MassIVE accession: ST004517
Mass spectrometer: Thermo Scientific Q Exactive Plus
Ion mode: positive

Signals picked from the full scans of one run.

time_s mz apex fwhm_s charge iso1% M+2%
655 508.920 5.1e5 6 - - -
655 618.872 4.9e5 3 2 46 -
655 632.882 4.9e5 4 2 91 -
655 623.128 4.8e5 4 - - -
655 517.124 4.5e5 4 - - -
655 513.318 4.5e5 4 - - -
655 627.134 4.2e5 5 2 70 -
655 509.121 4.2e5 4 - - -
655 612.872 4.1e5 6 2 96 -
655 637.139 4.1e5 4 - - -
655 524.336 4.0e5 4 - - -
656 502.816 1.4e6 3 2 53 -
656 503.067 1.3e6 4 - - -
656 664.410 8.2e5 9 3 109 -
656 639.719 5.5e5 4 3 91 -
656 532.539 2.5e6 3 - - -
656 532.740 1.9e6 3 - - -
656 532.339 1.9e6 3 - - -
656 642.648 1.1e6 5 2 42 -
656 661.166 1.0e6 4 - - -
656 532.941 1.0e6 3 - - -
656 660.915 9.6e5 3 2 85 -
656 529.134 9.0e5 3 - - -
656 518.918 8.3e5 3 1 22 -
656 522.324 7.7e5 3 - - -
656 525.729 6.7e5 4 - - -
656 515.513 6.6e5 3 - - -
656 529.335 6.1e5 4 - - -
656 528.934 5.9e5 4 - - -
656 522.524 5.9e5 3 - - -
656 519.119 5.6e5 4 - - -
656 648.396 5.5e5 4 - - -
656 652.653 5.2e5 5 - - -
656 525.528 5.2e5 3 - - -
656 515.714 5.0e5 4 - - -
656 518.717 5.0e5 4 - - -
656 522.123 4.9e5 4 - - -
656 656.909 4.8e5 4 - - -
656 644.139 4.8e5 4 - - -
656 533.141 4.8e5 3 - - -
656 525.929 4.2e5 3 - - -
656 648.145 4.2e5 5 2 79 -
656 652.402 4.1e5 3 2 102 -
656 661.668 4.1e5 3 - - -
656 529.536 4.0e5 3 - - -
657 257.153 3.3e6 3 2 29 -
657 346.258 1.4e6 5 1 18 -
657 354.248 1.3e6 10 - - -
657 642.397 8.1e5 5 2 84 -
657 686.887 7.7e5 4 2 86 -
657 658.363 7.4e5 7 2 78 -
657 517.725 6.9e5 5 - - -
657 402.285 6.8e5 4 - - -
657 293.211 6.8e5 4 - - -
657 517.525 6.2e5 6 - - -
657 515.313 6.1e5 4 - - -
657 678.372 5.2e5 4 2 67 -
657 275.200 5.1e5 4 - - -
657 517.926 5.1e5 4 - - -
657 351.214 5.0e5 5 - - -
657 195.138 4.9e5 4 - - -
657 337.222 4.7e5 10 - - -
657 624.130 4.6e5 6 2 41 -
657 638.388 4.3e5 8 - - -
657 625.622 4.3e5 3 - - -
657 294.154 4.2e5 7 - - -
657 623.879 4.1e5 5 2 64 -
658 695.400 2.6e6 4 2 70 -
658 541.345 2.5e6 4 - - -
658 541.144 1.8e6 4 - - -
658 541.545 1.7e6 4 - - -
658 513.823 1.5e6 3 2 57 -
658 514.074 1.3e6 4 - - -
658 672.173 9.1e5 4 - - -
658 537.940 8.8e5 4 - - -
658 531.129 7.6e5 3 - - -
658 524.318 7.3e5 4 - - -
658 538.141 6.9e5 4 - - -
658 671.922 6.8e5 4 2 100 -
658 527.924 6.0e5 4 - - -
658 534.735 5.7e5 4 - - -
658 679.086 5.7e5 3 3 115 -
658 531.330 5.6e5 3 - - -
658 654.394 5.0e5 5 3 90 -
658 509.817 5.0e5 3 - - -
658 620.847 4.8e5 5 2 65 -
658 659.403 4.1e5 6 2 47 -
659 629.361 1.3e6 5 2 61 -
659 541.746 1.1e6 4 - - -
659 527.724 9.6e5 4 - - -
659 526.531 8.7e5 5 - - -
659 653.655 8.6e5 4 - - -
659 534.534 8.4e5 3 - - -
659 526.731 6.9e5 4 - - -
659 653.404 6.8e5 5 2 88 -
659 526.330 6.7e5 5 - - -
659 537.739 6.3e5 4 - - -
659 530.929 5.8e5 5 1 52 95
659 527.523 5.8e5 4 1 42 -
659 524.519 5.8e5 4 - - -
